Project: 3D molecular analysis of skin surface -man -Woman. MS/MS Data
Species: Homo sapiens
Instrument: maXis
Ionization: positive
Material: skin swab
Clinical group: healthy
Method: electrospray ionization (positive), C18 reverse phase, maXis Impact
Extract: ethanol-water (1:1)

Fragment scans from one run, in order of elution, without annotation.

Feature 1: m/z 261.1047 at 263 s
91.1253   92%
139.1180   79%
146.8618   75%
151.1132   27%
163.0574   100%
164.9462   92%
203.1476   83%
214.0472   62%
217.0833   83%
221.1106   71%

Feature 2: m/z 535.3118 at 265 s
97.0691   35%
135.0816   31%
166.0880   37%
215.1053   28%
221.0482   26%
223.1466   32%
297.0584   29%
297.1510   30%
311.1245   29%
321.9349   29%
322.1885   31%
331.0586   27%
337.1084   27%
345.2033   38%
347.1845   31%
349.1938   27%
353.0949   29%
363.0944   31%
383.1147   29%
423.1729   28%
461.2899   28%
484.3644   29%
502.4993   31%
517.2444   29%
518.3042   28%
533.2844   42%
533.3157   38%
535.3187   100%

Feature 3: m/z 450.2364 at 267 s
154.0904   59%
175.1105   51%
184.1123   54%
186.0076   54%
189.1287   65%
213.1015   58%
214.1896   59%
221.1102   54%
228.1380   51%
233.1526   56%
246.1383   50%
251.1377   71%
261.1096   100%
265.1363   58%
269.1310   51%
274.0445   51%
276.1407   74%
280.8839   54%
323.1787   54%
327.2633   53%
352.1268   56%
378.2042   76%
405.1330   65%
405.2212   54%
415.2670   56%
440.1677   53%
440.2094   72%
448.2343   73%

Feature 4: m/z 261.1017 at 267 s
102.9420   74%
125.1105   69%
127.0010   69%
128.1385   79%
135.0538   74%
137.0083   56%
143.1801   61%
143.9719   66%
149.1303   100%
163.0495   56%
165.1095   66%
177.0834   49%
184.8259   59%
196.1979   70%
199.0659   59%
204.9611   52%
217.0917   67%
217.1181   64%
218.0723   48%
220.1641   61%
222.2600   44%
239.0979   82%
243.7335   85%
244.9935   70%
245.1743   61%
246.1507   56%
259.0784   52%
259.1233   51%

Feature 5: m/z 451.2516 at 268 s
166.0853   22%
180.0756   25%
185.1183   21%
205.0836   21%
208.0185   29%
219.1346   23%
237.1078   28%
240.2596   24%
261.1097   28%
283.8369   33%
293.2285   20%
308.1543   28%
309.1753   21%
310.1630   21%
321.1602   22%
327.9765   26%
336.0894   22%
336.1733   21%
337.2068   26%
341.2281   22%
385.2366   22%
393.2115   20%
408.1390   24%
417.2525   23%
431.2107   24%
431.2687   22%
432.2487   26%
449.2577   100%

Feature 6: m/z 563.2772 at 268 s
145.0701   30%
151.0689   31%
155.0683   38%
207.1066   36%
284.2462   39%
296.0950   31%
297.1370   34%
301.1129   31%
307.1559   31%
317.0253   34%
349.2083   38%
351.1786   31%
369.0996   43%
377.1076   30%
379.1743   37%
409.1891   31%
433.1595   33%
456.1485   41%
471.3293   31%
485.1177   30%
493.2792   37%
499.3138   31%
524.6304   36%
558.2493   32%
561.2510   39%
561.3005   41%
561.4846   38%
563.2775   100%

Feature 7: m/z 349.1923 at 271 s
109.0977   65%
117.8373   62%
127.0707   69%
139.0076   59%
149.0964   54%
155.8869   55%
183.7966   65%
207.1441   62%
215.0615   41%
222.1059   55%
251.1252   62%
252.1861   46%
254.2987   72%
258.1153   46%
266.0544   42%
269.1769   43%
284.1390   100%
294.2007   51%
299.1959   49%
309.0602   43%
313.2098   54%
327.0691   46%
329.3191   53%
331.1927   47%
331.3738   55%
333.2096   42%
333.7076   88%
334.1731   54%

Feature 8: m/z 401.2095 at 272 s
95.0870   61%
100.1084   100%
147.1127   61%
151.1033   78%
163.0802   64%
167.1028   69%
179.1155   73%
192.1406   97%
214.1139   54%
226.1254   76%
227.1237   44%
238.0897   51%
243.0506   54%
269.1311   71%
280.0674   61%
281.1676   66%
293.2083   61%
297.1201   63%
313.0936   66%
340.1227   63%
344.2241   54%
351.1752   58%
358.1206   53%
377.1427   73%
383.2091   53%
384.2025   78%
399.1982   46%
399.2776   46%

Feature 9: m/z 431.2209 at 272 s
84.9761   20%
91.0682   25%
95.0883   29%
135.0747   19%
143.9935   22%
203.0963   21%
207.0982   28%
209.1570   21%
217.1418   21%
225.1477   23%
227.1238   40%
228.1245   20%
231.1058   22%
236.1405   22%
241.0780   20%
245.1466   43%
261.1105   21%
271.1495   23%
275.1198   24%
275.1660   23%
343.0434   22%
386.2025   38%
395.2352   23%
411.1526   23%
413.2149   100%
414.2216   21%
428.2473   23%
429.2430   39%

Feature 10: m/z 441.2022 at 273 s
108.0525   67%
115.0539   53%
153.0201   67%
189.0221   51%
193.0661   53%
216.1166   60%
246.9104   47%
267.1204   53%
275.0043   63%
279.1888   59%
285.1129   61%
294.0031   68%
311.1207   49%
327.0440   53%
342.1852   51%
363.0263   49%
367.1411   57%
381.1928   80%
382.2077   63%
404.2645   48%
407.1831   65%
407.2715   49%
422.2401   49%
424.2342   61%
425.2761   69%
427.2665   100%
439.1373   60%
439.2316   59%

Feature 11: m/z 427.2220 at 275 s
97.0769   65%
97.1044   90%
121.0632   77%
163.0420   75%
168.0870   72%
168.1154   63%
187.0325   77%
219.1054   68%
223.1007   63%
227.1201   86%
239.1197   79%
240.1271   81%
249.1107   84%
261.1068   70%
297.1407   81%
298.0403   77%
301.1788   79%
313.1464   74%
317.2347   67%
322.2314   100%
329.0555   67%
345.0776   70%
407.2460   88%
408.2560   68%
409.2217   79%
418.6730   77%
423.2057   67%
425.2217   91%

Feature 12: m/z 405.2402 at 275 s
105.0693   10%
117.0737   9%
125.0911   10%
134.0634   9%
163.0802   10%
167.0693   11%
171.8912   13%
179.0676   10%
189.1151   11%
193.9852   9%
205.1551   9%
215.0761   10%
217.1421   26%
218.1489   18%
245.0966   9%
245.1400   25%
247.1794   11%
272.2420   13%
293.0448   10%
295.0858   10%
301.1719   11%
369.2250   38%
380.8508   14%
385.2604   9%
387.2371   100%
388.2411   16%
388.3018   12%
390.2378   10%

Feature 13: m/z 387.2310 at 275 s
114.0102   59%
115.9073   81%
139.1062   48%
166.9639   48%
195.0651   53%
201.0141   47%
209.1081   45%
214.1285   55%
217.1447   52%
227.1261   59%
245.1309   44%
247.1543   69%
261.1137   55%
273.0669   41%
293.2248   60%
297.2505   47%
315.1890   41%
330.6568   60%
331.0116   48%
367.1410   49%
368.2095   61%
370.2250   56%
371.1524   55%
371.2137   60%
385.1549   56%
385.1916   71%
385.2448   100%
385.2701   92%

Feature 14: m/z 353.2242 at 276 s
109.0665   7%
123.0399   10%
123.1150   7%
141.9657   5%
147.0257   5%
151.0714   6%
153.0200   6%
160.9924   6%
169.0870   7%
173.0988   6%
179.0781   6%
189.1259   6%
197.8994   5%
201.0958   6%
201.9660   6%
209.1194   5%
219.1082   5%
234.1139   7%
241.1520   5%
295.8896   5%
313.2026   6%
313.3400   5%
330.1935   6%
336.2208   6%
337.1046   5%
347.1695   5%
351.2148   22%
353.2294   100%

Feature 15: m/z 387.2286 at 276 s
124.0531   38%
149.0939   38%
155.1769   59%
165.0874   42%
209.1165   72%
210.0819   37%
216.1515   34%
218.1253   37%
227.0420   33%
234.8850   36%
241.1397   43%
247.0822   38%
253.0844   33%
255.1212   33%
261.1104   33%
264.0905   31%
289.0481   43%
321.1709   33%
324.0989   50%
341.1584   38%
343.2386   38%
351.1302   47%
363.1245   32%
369.2297   34%
371.2211   63%
377.1695   56%
385.1781   38%
385.2542   100%

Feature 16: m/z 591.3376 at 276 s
98.0421   33%
125.0950   34%
151.0738   100%
179.0328   32%
221.0066   45%
257.1056   32%
261.1071   70%
262.1081   33%
297.0788   35%
328.1965   34%
333.7037   32%
350.1948   36%
350.9699   29%
351.1738   58%
351.2281   37%
355.1472   31%
368.1253   33%
375.1930   38%
423.1931   31%
519.2105   40%
548.7486   39%
552.1714   30%
555.2532   35%
555.3047   36%
564.2991   30%
574.2650   38%
576.2862   29%
589.3080   34%

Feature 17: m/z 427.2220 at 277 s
133.0329   20%
133.1017   27%
189.0684   30%
193.9906   26%
199.1473   32%
220.1109   26%
230.1505   32%
243.0069   26%
249.1890   30%
250.1545   23%
273.1127   34%
300.2018   21%
313.1637   21%
337.2068   28%
351.2308   23%
361.2116   29%
373.2293   21%
380.0973   29%
380.2331   24%
384.1826   23%
386.2881   32%
389.2237   22%
394.2739   25%
408.2377   30%
409.2616   28%
411.2006   23%
425.1479   28%
425.2467   100%

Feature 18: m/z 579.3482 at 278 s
134.0448   40%
162.1131   40%
183.0605   32%
193.0852   38%
204.0787   43%
262.1121   32%
267.1233   37%
267.1493   36%
334.1728   50%
339.1136   32%
395.2507   33%
463.2640   38%
481.2835   41%
505.2835   34%
516.1219   32%
520.2222   35%
521.4304   40%
561.1168   38%
569.3123   34%
570.0629   37%
573.3247   34%
575.8990   42%
576.8457   32%
576.8786   44%
577.2563   32%
577.3333   88%
577.5289   44%
579.3488   100%

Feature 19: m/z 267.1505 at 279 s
99.0399   11%
110.1083   15%
128.1161   11%
129.0527   11%
138.9630   14%
155.1150   15%
157.0895   19%
171.1067   12%
172.1731   15%
183.0714   12%
193.1932   14%
208.1364   13%
209.1109   12%
211.1305   13%
217.0978   19%
223.2047   12%
224.1334   15%
226.0924   13%
231.0695   18%
240.2166   15%
248.1284   11%
251.0716   11%
251.1756   14%
251.2198   13%
253.0750   12%
265.0975   14%
265.1386   29%
267.1536   100%

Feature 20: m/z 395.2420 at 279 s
132.0980   30%
175.0454   33%
199.1419   34%
207.1412   26%
216.0843   29%
217.0596   27%
225.1626   24%
231.1391   25%
235.1231   28%
239.1689   27%
245.1164   31%
246.0759   27%
271.1560   41%
278.9825   27%
290.1490   28%
303.6778   27%
307.1491   27%
327.0799   27%
333.2145   38%
337.1037   25%
358.1657   29%
375.2202   27%
375.2665   34%
377.2572   31%
379.2831   29%
392.2179   28%
393.1767   30%
393.2252   100%

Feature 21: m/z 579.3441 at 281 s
124.0555   21%
137.0575   27%
159.0816   25%
187.0762   24%
195.0875   21%
220.1409   22%
235.1264   24%
237.1021   22%
245.1467   27%
263.1118   24%
293.1404   26%
293.1643   22%
295.1783   25%
337.0978   24%
339.1143   25%
368.6836   27%
379.1673   26%
389.2047   26%
401.1972   26%
453.2930   22%
468.0562   24%
505.2751   23%
513.3909   25%
519.2113   21%
519.2748   27%
563.3217   23%
577.3214   29%
579.3487   100%

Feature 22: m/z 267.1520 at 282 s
105.0713   88%
106.9649   65%
123.0422   82%
135.1070   75%
143.1016   73%
148.9725   73%
153.0200   100%
158.8631   96%
186.0484   65%
208.1019   55%
208.1406   80%
210.1512   63%
223.1304   63%
227.0540   92%
229.0558   73%
233.1526   82%
251.1977   31%
265.1392   100%

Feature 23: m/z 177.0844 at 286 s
95.0908   33%
125.0660   93%
126.0473   82%
130.9999   73%
157.0096   65%
158.0913   100%

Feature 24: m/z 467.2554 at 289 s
167.7956   51%
173.0701   71%
193.1186   57%
201.0705   68%
231.1391   53%
233.1041   64%
259.0915   51%
273.1130   53%
289.1397   74%
297.1923   59%
305.0738   61%
320.1269   53%
341.1733   67%
343.1467   63%
357.2059   53%
391.2450   59%
406.2437   51%
414.1283   57%
424.1070   68%
431.2483   63%
447.2322   59%
451.2567   53%
464.2786   50%
464.3300   55%
465.1552   54%
465.1968   54%
465.2618   87%
465.3086   100%

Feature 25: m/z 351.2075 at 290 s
95.0482   7%
107.0432   7%
126.0899   6%
137.0574   7%
154.0856   7%
154.9912   7%
167.1157   9%
179.0810   8%
189.0304   7%
223.2257   7%
227.9068   9%
231.1422   6%
235.0866   6%
239.1284   8%
240.0625   7%
251.1285   7%
266.0805   6%
293.1744   7%
301.1375   9%
304.1602   8%
306.2604   8%
307.1842   7%
311.2054   8%
319.7924   10%
331.1856   7%
333.0463   8%
349.1968   26%
351.2111   100%

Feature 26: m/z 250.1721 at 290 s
106.9917   42%
151.1523   92%
159.0966   62%
175.8595   73%
177.1684   100%
196.0254   46%
247.0699   81%

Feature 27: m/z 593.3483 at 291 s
133.0583   34%
159.1116   46%
195.1041   41%
221.1400   43%
233.9680   35%
251.1411   35%
255.2298   72%
263.0503   37%
273.2348   35%
281.1310   38%
297.1237   36%
305.1677   39%
306.1525   39%
307.1842   35%
335.1647   39%
351.2351   45%
365.1346   100%
367.2021   35%
391.2355   57%
407.1550   35%
435.2337   54%
443.2342   35%
489.0630   43%
522.1950   36%
569.3511   36%
588.0040   41%
591.3143   70%
591.3549   43%

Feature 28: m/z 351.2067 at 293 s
135.0444   20%
157.1042   19%
177.1257   23%
183.0443   26%
190.0878   31%
203.1840   36%
215.1050   19%
218.0193   24%
234.1624   26%
237.9205   20%
244.1033   22%
250.8821   22%
251.1438   21%
267.0540   27%
285.0553   22%
285.1158   37%
287.2943   27%
292.2000   22%
307.0894   25%
328.1710   29%
330.0450   22%
333.1765   20%
334.2170   26%
335.1667   20%
349.0557   23%
349.1625   22%
349.1920   100%
349.2937   20%

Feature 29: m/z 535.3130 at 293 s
102.0010   28%
119.0784   23%
179.0620   23%
218.0898   31%
232.1232   28%
250.1796   26%
269.1471   40%
289.1392   30%
295.1503   25%
299.2058   31%
307.1313   24%
309.1682   24%
358.6815   24%
373.1715   27%
418.2612   27%
429.7238   25%
465.2948   27%
469.7188   28%
473.1770   26%
477.2283   25%
490.1366   32%
513.5206   28%
513.7191   27%
516.3253   31%
519.3553   26%
532.2618   29%
533.1713   32%
533.3106   100%

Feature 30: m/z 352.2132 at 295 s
107.0574   53%
127.0818   83%
131.0819   70%
145.0390   53%
152.9929   53%
162.1359   79%
183.1386   66%
195.0999   64%
207.1696   53%
209.1107   59%
211.0840   59%
221.1279   56%
239.1256   51%
247.1103   64%
267.1754   51%
271.2017   49%
293.1671   50%
307.8748   50%
308.1473   57%
310.1315   64%
310.1560   51%
312.2205   71%
331.0583   50%
333.1584   63%
337.3311   93%
350.2113   100%
350.6566   54%
352.2150   86%

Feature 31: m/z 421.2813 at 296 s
135.0770   30%
165.0739   50%
178.8652   31%
197.0801   28%
215.1433   39%
217.1448   39%
231.1240   34%
251.1600   39%
278.1521   30%
289.7492   29%
303.1405   38%
304.0213   37%
345.2034   31%
361.2258   45%
362.2038   41%
363.2424   37%
386.0891   35%
387.2476   33%
388.1529   35%
392.1668   34%
398.2364   30%
403.2167   39%
404.2605   29%
418.7138   31%
419.1375   29%
419.2343   76%
419.2804   76%
421.2854   100%

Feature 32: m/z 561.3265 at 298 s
113.0601   70%
143.0707   46%
149.1378   61%
151.0788   50%
174.0639   48%
178.0543   54%
184.0828   44%
227.1322   54%
267.2144   61%
279.1489   50%
295.1611   45%
323.1432   45%
337.1049   93%
363.2141   56%
371.1371   62%
371.2253   51%
373.0952   45%
396.7126   54%
397.1528   51%
446.7567   62%
455.2483   45%
470.1941   50%
505.7259   65%
506.3482   45%
523.8107   50%
529.4974   46%
543.3599   57%
559.3235   100%

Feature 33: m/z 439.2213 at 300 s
137.8439   56%
150.8148   51%
199.0775   55%
213.1309   64%
231.0909   57%
234.1569   49%
265.1075   57%
283.1184   45%
286.1357   44%
302.6973   46%
321.1572   65%
340.8685   56%
353.1626   67%
374.7119   46%
380.0592   50%
382.2002   70%
383.2437   56%
385.2725   65%
410.1487   55%
417.9162   49%
420.2387   55%
424.2672   55%
427.7549   62%
433.9850   57%
435.9983   50%
437.1669   46%
437.2200   89%
437.2878   100%

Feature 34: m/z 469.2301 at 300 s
105.0327   36%
105.0735   35%
127.0820   33%
137.0948   34%
142.9899   44%
184.0748   32%
200.1376   30%
227.1563   50%
231.0304   36%
235.1325   37%
248.1537   32%
251.1002   29%
277.1673   33%
314.9773   33%
317.2137   29%
330.9757   36%
348.9487   33%
352.2244   29%
394.6581   33%
399.1944   30%
426.1058   34%
434.3748   43%
435.3128   31%
437.2293   29%
451.2311   37%
452.3274   33%
466.2444   100%
467.2449   38%

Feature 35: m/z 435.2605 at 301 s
149.0941   19%
161.0634   35%
169.0381   39%
185.0672   26%
193.1270   25%
195.0347   21%
223.0890   19%
235.1264   27%
245.1342   45%
251.1728   23%
266.0904   25%
267.1531   20%
287.1533   24%
291.1978   31%
313.1643   23%
319.1771   40%
320.1841   22%
339.8441   29%
346.0028   25%
361.2047   23%
367.1146   26%
378.2416   26%
391.6667   20%
393.2162   24%
419.2560   22%
433.0029   22%
433.2531   100%
433.3343   21%

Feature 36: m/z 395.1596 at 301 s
124.9459   51%
127.1087   44%
143.1117   52%
158.8079   34%
166.8223   34%
181.1241   40%
203.1416   57%
207.0981   45%
225.0879   38%
263.1857   34%
265.1396   38%
271.1166   45%
276.0084   42%
282.1896   31%
292.7482   42%
326.9142   37%
327.7460   50%
346.2504   33%
359.2474   40%
378.2729   45%
393.1848   32%
393.2220   100%
393.3143   46%

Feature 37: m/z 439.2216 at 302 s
160.8081   55%
164.9945   58%
166.8943   49%
203.0310   51%
213.0521   59%
222.1058   41%
225.0998   55%
261.1618   51%
287.1731   43%
287.2473   49%
301.1372   52%
306.0721   43%
306.1382   61%
313.0476   42%
314.2285   48%
322.1347   58%
349.0454   45%
370.1942   41%
379.2132   54%
394.7050   80%
396.1140   48%
401.0013   42%
403.2363   51%
407.2791   72%
415.2386   39%
425.2592   54%
437.2056   39%
437.2545   100%

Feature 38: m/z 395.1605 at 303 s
120.9778   46%
121.1004   52%
173.0806   48%
175.0263   41%
189.1041   45%
201.1438   43%
209.1483   47%
227.1561   58%
233.1101   51%
259.1427   58%
275.0834   68%
275.2122   46%
286.2612   42%
293.1469   47%
311.1806   46%
313.1696   48%
323.1180   42%
335.2181   48%
347.1560   48%
349.1193   43%
359.2438   53%
363.2119   46%
367.8696   43%
377.2627   55%
381.2315   45%
389.6717   42%
393.2234   100%
393.2562   57%

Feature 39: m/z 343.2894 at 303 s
95.0850   9%
95.1297   9%
105.0268   11%
123.1261   14%
141.0708   10%
145.0630   3%
163.0720   20%
163.7951   4%
164.0757   9%
167.1027   8%
172.0713   11%
174.0796   12%
177.0809   11%
183.1711   9%
189.1260   9%
211.1420   9%
240.2315   100%
241.2341   44%
241.2634   3%
243.0567   5%
245.1183   3%
249.9469   6%
251.7753   2%
309.1685   9%
316.7598   12%
341.2680   15%

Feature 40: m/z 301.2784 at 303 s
119.0916   11%
123.1128   9%
127.1178   14%
172.0374   11%
187.1550   6%
199.1475   11%
205.0838   8%
205.1921   10%
208.9411   3%
215.0702   16%
221.1458   10%
232.1174   7%
235.1322   11%
237.7336   12%
240.2328   100%
241.2431   14%
241.2789   11%
243.0288   6%
243.0598   4%
243.0909   10%
245.1121   8%
255.1595   10%
261.2809   3%
266.2427   13%
267.2406   5%
273.1556   10%
286.0612   10%
299.1842   37%

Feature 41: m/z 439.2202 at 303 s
115.0517   56%
151.0690   53%
177.0597   48%
183.1037   49%
187.0678   46%
194.1987   38%
223.0977   42%
233.0767   39%
255.0959   42%
261.1104   47%
271.2085   64%
274.1731   48%
281.1175   54%
283.2238   46%
318.2777   42%
325.1656   65%
329.1745   40%
341.2112   64%
367.6826   54%
383.2316   59%
384.6941   46%
391.1386   48%
394.2663   41%
396.1735   44%
421.2466   55%
424.2749   47%
436.2723   53%
437.2730   100%

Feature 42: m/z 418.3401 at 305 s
95.0890   81%
109.1048   56%
125.0973   47%
129.0166   54%
153.0940   80%
155.1027   56%
163.0497   48%
183.0984   56%
227.1312   59%
229.1458   47%
230.1507   53%
235.0896   45%
242.1330   90%
246.1335   45%
255.1469   49%
257.1442   46%
288.2469   47%
308.2245   49%
317.1604   43%
321.1748   53%
323.3364   52%
347.1890   47%
359.2062   51%
397.2718   56%
399.2390   100%
400.2444   69%
410.7008   44%
416.3245   51%

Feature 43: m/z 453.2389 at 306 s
123.0841   13%
147.0740   13%
189.1123   13%
213.0406   12%
221.0985   12%
231.1390   10%
233.0919   12%
233.1891   10%
239.1258   10%
259.1619   13%
275.1525   10%
285.1027   13%
297.1887   13%
318.2706   12%
327.1482   13%
331.1998   11%
368.1102   14%
379.1475   10%
380.8740   12%
382.0908   14%
393.2367   14%
416.2857   14%
417.2569   10%
433.2717   10%
439.2411   10%
451.2643   60%
451.2998   10%
453.2446   100%

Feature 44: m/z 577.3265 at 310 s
127.1133   79%
137.1109   93%
144.9767   69%
163.0725   81%
191.1074   71%
251.1031   72%
251.1346   86%
261.0944   74%
279.1626   74%
331.1889   67%
335.2018   100%
337.1110   86%
339.2532   71%
365.1471   76%
383.2159   79%
391.2134   95%
419.2310   79%
442.2455   83%
450.7113   69%
463.2816   74%
471.1784   71%
515.3087   71%
534.2893   90%
540.2960   95%
547.1647   71%
551.5358   72%
562.2964   71%
575.3275   97%

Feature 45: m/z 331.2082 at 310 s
91.0492   20%
102.1117   11%
120.0688   18%
139.0334   20%
141.0826   20%
152.9536   18%
153.0939   21%
157.0645   9%
171.0988   21%
173.1355   10%
176.1524   20%
211.0957   17%
212.0946   15%
217.0831   13%
218.1548   17%
233.2195   25%
261.0622   18%
261.1040   17%
262.2567   18%
263.2471   21%
277.2233   20%
280.2641   17%
280.9106   5%
298.2697   24%
311.0753   14%
316.2851   100%
317.2382   10%
317.8659   5%

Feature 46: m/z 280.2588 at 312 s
112.0717   41%
123.0796   77%
141.8613   38%
160.0618   67%
203.1783   48%
204.8357   22%
206.1510   45%
223.1361   33%
246.1600   54%
248.2410   48%
250.0851   78%
250.2534   42%
262.2628   65%
263.2372   43%
278.1750   100%
278.2517   80%

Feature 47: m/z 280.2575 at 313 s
113.1213   22%
129.0752   36%
137.1295   25%
147.1149   26%
161.1312   38%
163.1105   27%
177.1125   41%
185.1344   41%
191.1375   32%
215.0350   33%
250.2520   37%
260.1173   29%
263.1661   33%
265.1750   20%
278.1551   31%
280.2611   100%

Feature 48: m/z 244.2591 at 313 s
107.0471   21%
109.0643   15%
141.9158   13%
143.0848   15%
163.1410   20%
175.1051   16%
185.1534   16%
203.0620   22%
203.8513   15%
224.1004   12%
231.0238   10%
242.1451   11%
244.2606   100%

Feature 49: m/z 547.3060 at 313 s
107.0821   77%
142.9943   95%
153.0888   100%
189.1094   77%
223.1688   80%
227.1258   77%
230.9301   71%
231.1207   68%
245.1056   64%
250.1135   80%
293.1568   82%
300.1844   75%
307.9197   75%
331.0872   79%
335.1857   75%
337.1042   70%
338.1100   100%
349.1859   86%
364.1681   84%
411.2126   75%
415.2353   91%
417.1792   70%
425.2302   80%
426.2405   79%
447.1684   77%
483.2869   68%
545.2966   84%
545.3273   89%

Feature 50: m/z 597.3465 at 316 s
128.0619   36%
141.1014   48%
251.2070   46%
265.0649   35%
265.1556   41%
269.1700   37%
271.8314   63%
323.2286   47%
351.1861   46%
353.2292   40%
367.3084   42%
391.1973   41%
400.2402   34%
407.1584   42%
409.2455   42%
423.2339   34%
439.3410   39%
453.2582   41%
461.2552   46%
542.3053   38%
565.3632   49%
581.2418   45%
581.3281   43%
582.3123   43%
594.4066   48%
595.2377   45%
595.3112   38%
595.3498   100%

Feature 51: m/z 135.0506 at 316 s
98.0933   48%
108.9189   18%
121.2603   38%
135.0527   100%
